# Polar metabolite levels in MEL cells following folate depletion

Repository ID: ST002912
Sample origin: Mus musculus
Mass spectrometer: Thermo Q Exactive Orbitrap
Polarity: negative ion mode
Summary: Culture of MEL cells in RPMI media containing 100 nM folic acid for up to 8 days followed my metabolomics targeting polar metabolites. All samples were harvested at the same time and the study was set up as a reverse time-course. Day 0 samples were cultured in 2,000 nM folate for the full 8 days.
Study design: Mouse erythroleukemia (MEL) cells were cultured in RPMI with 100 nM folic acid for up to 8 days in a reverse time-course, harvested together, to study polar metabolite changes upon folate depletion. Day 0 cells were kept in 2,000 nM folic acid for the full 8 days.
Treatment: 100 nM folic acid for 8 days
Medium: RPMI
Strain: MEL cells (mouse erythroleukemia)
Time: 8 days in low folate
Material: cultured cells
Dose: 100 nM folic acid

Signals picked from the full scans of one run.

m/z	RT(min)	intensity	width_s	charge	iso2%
125.901	0.15	3.7e4	13	-	-
132.057	0.28	8.2e4	9	-	-
370.870	0.28	4.3e4	13	-	-
175.062	0.28	2.9e4	22	-	-
232.925	0.43	2.0e5	7	-	-
154.948	0.43	8.6e4	6	-	-
233.925	0.43	3.3e4	22	-	-
254.907	0.43	3.2e4	22	-	-
125.900	0.45	3.5e4	21	-	-
94.993	0.60	1.5e5	185	-	-
125.900	0.65	3.1e4	16	-	-
232.925	0.80	4.0e5	6	-	-
154.948	0.80	1.4e5	6	-	-
194.940	0.80	1.3e5	6	-	-
173.958	0.80	8.6e4	6	-	-
106.041	0.82	2.7e5	6	-	-
132.057	0.82	2.6e5	4	-	-
145.052	0.82	1.5e5	6	-	-
163.063	0.82	1.3e5	7	-	-
157.052	0.82	8.5e4	6	-	-
175.063	0.82	6.2e4	13	-	-
120.057	0.82	6.0e4	7	-	-
186.079	0.82	5.7e4	16	-	-
118.041	0.82	5.4e4	16	-	-
134.036	0.82	5.3e4	4	-	-
122.036	0.82	5.2e4	15	-	-
189.078	0.82	5.1e4	10	-	-
201.078	0.82	4.8e4	12	-	-
187.063	0.82	4.6e4	15	-	-
183.067	0.82	2.7e4	37	-	-
132.057	0.95	2.7e5	6	-	-
106.041	0.95	2.3e5	6	-	-
194.941	0.95	2.0e5	6	-	-
154.948	0.95	2.0e5	6	-	-
370.870	0.95	1.8e5	9	-	-
145.052	0.95	1.7e5	6	-	-
163.063	0.95	1.5e5	6	-	-
148.052	0.95	1.3e5	7	-	-
173.958	0.95	1.3e5	7	-	-
174.955	0.95	7.8e4	6	-	-
136.052	0.95	6.3e4	15	-	-
125.901	1.00	3.2e4	21	-	-
135.945	1.05	3.3e5	283	-	-
275.169	1.05	2.6e4	40	-	-
125.901	1.20	3.4e4	6	-	-
232.925	1.30	2.2e5	10	-	-
310.903	1.32	8.2e4	12	-	-
370.870	1.32	6.0e4	16	-	-
254.907	1.32	3.0e4	24	-	-
125.900	1.32	3.0e4	18	-	-
233.925	1.32	2.7e4	18	-	-
94.985	1.52	3.4e4	31	-	-
580.365	1.57	1.1e5	10	2	-
388.787	1.57	7.6e4	7	-	-
463.266	1.59	4.3e5	9	2	-
836.551	1.59	3.3e5	11	1	-
403.755	1.59	2.7e5	9	2	-
404.763	1.59	2.7e5	7	2	-
793.509	1.59	2.0e5	7	1	-
592.366	1.59	1.9e5	7	2	-
907.541	1.59	1.7e5	11	1	-
593.374	1.59	1.7e5	7	2	-
843.526	1.59	1.6e5	7	-	-
416.762	1.59	1.5e5	9	2	-
817.509	1.59	1.5e5	7	-	-
771.525	1.59	1.5e5	9	1	-
402.747	1.59	1.3e5	9	2	-
769.509	1.59	1.3e5	9	-	-
579.359	1.59	1.3e5	9	-	-
845.540	1.59	1.2e5	6	-	-
719.493	1.59	1.1e5	9	-	-
378.747	1.59	8.8e4	10	-	-
830.504	1.59	8.2e4	7	-	-
391.754	1.59	8.2e4	13	-	-
880.520	1.59	7.4e4	7	-	-
96.171	1.59	6.9e4	6	-	-
389.279	1.59	6.4e4	6	-	-
567.358	1.59	5.9e4	6	-	-
96.169	1.59	5.4e4	6	-	-
804.489	1.59	4.7e4	6	-	-
832.519	1.62	4.9e5	9	1	-
806.505	1.62	4.2e5	9	1	-
909.557	1.62	4.1e5	10	1	-
461.251	1.62	3.9e5	9	2	-
911.571	1.62	3.9e5	10	1	22
857.526	1.62	3.9e5	10	1	-
945.363	1.62	3.8e5	7	1	20
760.522	1.62	3.7e5	14	1	-
745.508	1.62	3.5e5	10	-	-
881.526	1.62	3.4e5	9	1	-
784.520	1.62	3.4e5	11	1	-
465.306	1.62	2.9e5	9	1	-
746.516	1.62	2.8e5	13	-	-
773.541	1.62	2.6e5	10	1	-
449.250	1.62	2.5e5	10	2	-
859.541	1.62	2.5e5	10	1	-
758.505	1.62	2.4e5	11	1	-
732.487	1.62	2.2e5	14	1	33
786.538	1.62	2.1e5	14	1	104
448.242	1.62	2.0e5	10	2	-
390.747	1.62	1.8e5	9	2	-
415.755	1.62	1.7e5	9	-	-
474.258	1.62	1.4e5	7	-	-
791.494	1.62	1.4e5	7	-	-
450.258	1.62	1.3e5	6	2	-
780.489	1.62	1.3e5	11	1	-
855.510	1.62	1.2e5	9	1	-
417.770	1.62	1.2e5	10	-	-
379.755	1.62	1.1e5	20	2	-
796.522	1.62	9.4e4	9	-	-
871.542	1.62	8.9e4	7	-	-
365.739	1.62	8.3e4	11	-	-
475.266	1.62	7.8e4	11	-	-
435.235	1.62	7.7e4	13	-	-
890.560	1.62	7.4e4	7	-	-
98.398	1.62	7.0e4	11	-	-
392.762	1.62	6.9e4	14	-	-
873.556	1.62	6.0e4	13	-	-
736.498	1.64	3.1e5	16	1	-
232.925	1.64	2.8e5	9	-	-
720.502	1.64	1.9e5	14	1	-
828.582	1.64	1.3e5	20	1	-
321.212	1.64	1.2e5	14	-	-
488.759	1.64	1.2e5	11	2	-
716.529	1.64	9.5e4	30	-	-
480.761	1.64	7.0e4	10	-	-
353.344	1.64	6.9e4	10	-	-
313.079	1.66	5.3e5	13	-	-
868.578	1.66	4.8e5	13	1	-
842.563	1.66	4.3e5	14	1	-
722.518	1.66	3.6e5	22	1	-
367.360	1.66	3.6e5	11	1	-
790.530	1.66	3.0e5	13	1	-
866.563	1.66	2.8e5	14	1	-
421.228	1.66	2.8e5	11	1	-
536.506	1.66	2.5e5	13	1	-
840.548	1.66	2.5e5	13	1	-
339.328	1.66	2.4e5	11	1	-
870.593	1.66	2.4e5	14	-	-
892.578	1.66	2.3e5	13	1	-
861.557	1.66	2.1e5	16	1	-
750.551	1.66	1.8e5	20	1	49
854.599	1.66	1.3e5	14	1	-
832.576	1.66	1.3e5	16	1	-
337.312	1.66	1.3e5	11	-	-
894.592	1.66	1.3e5	14	1	-
778.531	1.66	1.2e5	16	1	-
534.490	1.66	1.1e5	9	-	-
307.196	1.66	1.1e5	16	-	-
393.375	1.66	1.0e5	10	-	-
852.584	1.66	9.9e4	13	-	-
363.328	1.66	9.1e4	9	-	-
856.614	1.66	9.0e4	14	-	-
671.468	1.66	8.6e4	11	-	-
826.566	1.66	7.2e4	16	-	-
872.608	1.66	6.7e4	22	-	-
698.519	1.66	5.1e4	13	-	-
395.391	1.66	5.1e4	10	-	-
562.524	1.66	5.1e4	7	-	-
838.532	1.66	4.4e4	7	-	-
88.062	1.66	4.3e4	7	-	-
84.950	1.66	4.3e4	9	-	-
712.498	1.66	3.6e4	6	-	-
806.598	1.69	3.4e5	36	1	14
311.100	1.69	2.3e5	10	-	-
806.561	1.69	2.2e5	17	1	-
816.546	1.69	2.0e5	13	1	-
309.281	1.69	1.8e5	11	-	-
273.128	1.69	1.8e5	11	-	-
804.582	1.69	1.6e5	19	1	-
311.296	1.69	1.6e5	10	-	-
830.597	1.69	1.2e5	14	1	-
832.613	1.69	9.8e4	13	1	-
714.513	1.69	9.2e4	26	-	-
889.582	1.69	8.8e4	17	-	-
673.486	1.69	8.6e4	36	-	-
337.206	1.69	8.3e4	24	-	-
804.546	1.69	8.0e4	9	-	-
397.228	1.69	8.0e4	22	-	-
742.543	1.69	7.5e4	16	-	-
780.546	1.69	7.1e4	13	-	-
91.178	1.69	7.1e4	19	-	-
814.530	1.69	7.1e4	13	-	-
689.481	1.69	6.9e4	7	-	-
674.490	1.69	6.7e4	9	-	-
700.534	1.69	6.6e4	39	-	-
295.265	1.69	6.4e4	7	-	-
351.221	1.69	6.2e4	30	-	-
688.498	1.69	5.7e4	14	-	-
874.623	1.69	5.3e4	11	-	-
91.176	1.69	5.2e4	9	-	-
381.233	1.69	4.7e4	16	-	-
341.307	1.71	4.3e5	10	1	-
343.323	1.71	2.9e5	11	1	-
327.234	1.71	2.9e5	10	1	-
329.250	1.71	1.8e5	10	-	-
305.249	1.71	1.5e5	10	-	-
644.603	1.71	1.5e5	14	1	-
307.265	1.71	1.2e5	10	-	-
314.079	1.71	1.1e5	13	-	-
763.568	1.71	8.7e4	30	-	-
305.216	1.71	7.3e4	7	-	-
315.076	1.71	6.8e4	9	-	-
834.590	1.71	6.6e4	32	-	-
353.180	1.71	5.7e4	7	-	-
159.067	1.71	4.1e4	17	-	-
323.191	1.71	3.9e4	10	-	-
303.234	1.74	3.7e5	11	1	-
279.234	1.74	2.4e5	19	-	-
778.568	1.74	2.1e5	24	1	-
389.329	1.74	1.5e5	16	-	-
339.165	1.74	1.3e5	9	-	-
301.218	1.74	1.3e5	13	-	-
436.246	1.74	1.2e5	13	-	-
313.166	1.74	1.1e5	36	-	-
307.159	1.74	1.1e5	14	-	-
291.201	1.74	1.1e5	11	-	-
343.171	1.74	1.0e5	11	-	-
435.959	1.74	9.6e4	7	-	-
871.597	1.74	9.0e4	16	-	-
618.587	1.74	6.1e4	9	-	-
415.345	1.74	5.8e4	14	-	-
768.536	1.74	5.4e4	16	-	-
327.192	1.74	5.3e4	7	-	-
321.175	1.74	4.7e4	6	-	-
106.041	1.76	2.5e5	9	-	-
388.157	1.76	1.8e5	13	-	-
277.184	1.76	1.7e5	11	-	-
390.241	1.76	1.7e5	13	-	-
325.149	1.76	1.5e5	10	-	-
646.619	1.76	1.0e5	14	1	-
341.181	1.76	8.5e4	10	-	-
645.453	1.76	7.9e4	14	-	-
361.134	1.76	7.0e4	9	-	-
299.260	1.78	4.9e5	13	1	-
279.128	1.78	4.0e5	7	-	-
280.953	1.78	2.2e5	7	-	-
297.244	1.78	1.9e5	16	-	-
327.165	1.78	1.0e5	10	-	-
528.274	1.78	9.0e4	14	-	-
218.987	1.78	8.7e4	11	-	-
699.501	1.78	8.2e4	26	-	-
533.225	1.78	6.4e4	6	-	-
494.255	1.78	6.2e4	13	-	-
100.041	1.78	4.9e4	10	-	-
281.144	1.81	4.2e5	9	-	-
599.323	1.81	3.1e5	17	1	-
482.256	1.81	2.1e5	26	2	-
239.130	1.81	1.7e5	23	-	-
241.057	1.81	1.5e5	13	-	-
248.081	1.81	1.2e5	13	-	-
481.750	1.81	1.0e5	19	-	-
341.162	1.81	8.7e4	13	-	-
643.293	1.81	5.5e4	14	-	-
468.240	1.81	5.4e4	9	-	-
630.345	1.81	4.9e4	9	-	-
335.224	1.81	4.5e4	9	-	-
259.119	1.81	4.5e4	6	-	-
219.176	1.83	3.4e5	24	-	-
291.125	1.83	3.3e5	14	2	-
236.106	1.83	1.9e5	14	-	-
480.312	1.83	1.0e5	20	-	-
524.300	1.83	8.2e4	16	-	-
220.147	1.83	7.8e4	16	-	-
235.171	1.83	7.2e4	19	-	-
295.156	1.83	7.1e4	39	-	-
234.065	1.83	6.9e4	12	-	-
315.255	1.83	6.1e4	9	-	-
273.135	1.83	5.8e4	29	-	-
235.134	1.83	5.3e4	22	-	-
568.271	1.83	5.1e4	12	-	-
628.330	1.83	4.4e4	13	-	-
606.343	1.83	3.8e4	9	-	-
309.173	1.86	3.2e5	19	1	-
223.029	1.86	2.6e5	22	-	-
271.229	1.86	2.4e5	14	-	-
168.990	1.86	2.4e5	6	-	-
221.155	1.86	2.2e5	19	-	-
619.293	1.86	2.0e5	16	1	-
240.059	1.86	1.7e5	19	-	-
496.269	1.86	1.3e5	13	-	-
236.097	1.86	1.3e5	9	-	-
212.980	1.86	1.1e5	6	-	-
279.162	1.86	9.9e4	39	-	-
299.203	1.86	9.3e4	13	-	-
323.151	1.86	8.5e4	16	-	-
467.280	1.86	8.5e4	17	-	-
255.070	1.86	7.0e4	6	-	-
500.280	1.86	6.8e4	12	-	-
311.224	1.86	6.1e4	12	-	-
251.166	1.86	5.1e4	6	-	-
341.197	1.86	4.3e4	38	-	-
251.129	1.86	4.3e4	7	-	-
584.360	1.88	5.4e5	19	1	-
163.062	1.88	4.0e5	10	-	-
478.295	1.88	2.8e5	19	1	-
193.091	1.88	2.4e5	7	-	-
597.307	1.88	2.4e5	17	1	-
267.161	1.88	1.6e5	12	-	-
464.316	1.88	1.5e5	20	-	-
621.309	1.88	1.3e5	17	-	-
229.055	1.88	1.1e5	6	-	-
571.292	1.88	1.0e5	16	-	-
195.140	1.88	1.0e5	17	-	-
199.135	1.88	9.0e4	24	-	-
437.269	1.88	8.9e4	14	-	-
462.301	1.88	8.7e4	19	-	-
313.239	1.88	8.7e4	20	-	-
223.135	1.88	8.1e4	19	-	-
285.135	1.88	7.1e4	26	-	-
295.123	1.88	6.8e4	7	-	-
243.197	1.88	6.7e4	13	-	-
311.151	1.88	6.5e4	32	-	-
377.235	1.88	6.5e4	7	-	-
207.140	1.88	6.4e4	20	-	-
379.250	1.88	5.8e4	7	-	-
241.182	1.88	5.7e4	22	-	-
197.119	1.88	5.4e4	22	-	-
257.140	1.88	5.3e4	10	-	-
457.236	1.88	4.8e4	12	-	-
282.208	1.90	4.2e5	10	1	-
436.285	1.90	1.8e5	19	1	-
211.135	1.90	1.6e5	14	-	-
435.253	1.90	1.3e5	19	-	-
481.249	1.90	1.3e5	24	-	-
568.365	1.90	1.1e5	19	-	-
285.208	1.90	8.4e4	22	-	-
255.124	1.90	7.7e4	26	-	-
225.150	1.90	6.8e4	42	-	-
604.328	1.90	5.7e4	16	-	-
281.177	1.90	5.6e4	29	-	-
333.208	1.90	5.6e4	19	-	-
580.328	1.90	5.3e4	12	-	-
543.351	1.90	5.1e4	17	-	-
237.150	1.90	5.0e4	17	-	-
283.119	1.90	4.9e4	10	-	-
470.256	1.90	4.4e4	12	-	-
253.145	1.93	4.5e5	9	1	-
128.036	1.93	3.9e5	169	-	-
325.167	1.93	1.5e5	38	-	-
554.313	1.93	1.2e5	17	1	-
268.193	1.93	1.1e5	12	-	-
313.130	1.93	1.1e5	14	-	-
94.978	1.93	8.5e4	60	-	-
209.155	1.93	8.5e4	13	-	-
353.235	1.93	7.9e4	13	-	-
329.191	1.93	7.7e4	9	-	-
215.129	1.93	6.1e4	26	-	-
235.098	1.93	5.1e4	9	-	-
283.156	1.93	4.2e4	16	-	-
209.095	1.95	2.9e5	9	-	-
333.229	1.95	2.1e5	12	-	-
452.280	1.95	1.9e5	19	-	-
281.060	1.95	1.7e5	20	2	-
329.235	1.95	1.4e5	14	-	-
163.113	1.95	1.3e5	26	-	-
229.182	1.95	1.1e5	7	-	-
213.150	1.95	8.5e4	14	-	-
287.224	1.95	8.1e4	9	-	-
315.197	1.95	8.1e4	13	-	-
183.140	1.95	6.3e4	13	-	-
395.258	1.95	5.8e4	9	-	-
229.145	1.95	5.2e4	32	-	-
407.222	1.95	5.1e4	12	-	-
483.171	1.95	4.9e4	6	-	-
542.311	1.95	3.7e4	9	-	-
149.010	1.98	3.1e5	9	-	-
345.136	1.98	2.0e5	10	-	-
409.238	1.98	1.9e5	19	1	-
542.348	1.98	1.9e5	17	-	-
361.152	1.98	1.8e5	7	-	-
185.075	1.98	9.4e4	12	-	-
149.098	1.98	8.3e4	10	-	-
570.344	1.98	6.8e4	16	-	-
191.108	1.98	6.1e4	13	-	-
540.332	1.98	5.8e4	17	-	-
299.187	1.98	5.7e4	9	-	-
450.264	1.98	4.7e4	9	-	-
148.026	1.98	3.2e4	12	-	-
271.098	2.00	5.1e5	9	1	-
319.214	2.00	5.0e5	13	1	-
270.118	2.00	4.2e5	10	1	-
202.091	2.00	2.3e5	7	-	-
249.033	2.00	1.6e5	7	-	-
201.114	2.00	1.3e5	17	-	-
201.023	2.00	1.3e5	7	-	-
315.125	2.00	1.2e5	13	-	-
215.166	2.00	1.1e5	9	-	-
227.039	2.00	1.0e5	6	-	-
274.125	2.00	8.0e4	7	-	-
289.109	2.00	6.5e4	7	-	-
221.083	2.02	4.8e5	9	1	-
285.114	2.02	2.5e5	10	1	-
227.108	2.02	1.7e5	14	-	-
177.093	2.02	1.7e5	10	-	-
528.296	2.02	1.5e5	16	-	-
230.997	2.02	1.2e5	7	-	-
248.990	2.02	9.9e4	7	-	-
413.241	2.02	6.4e4	23	-	-
329.177	2.02	5.3e4	7	-	-
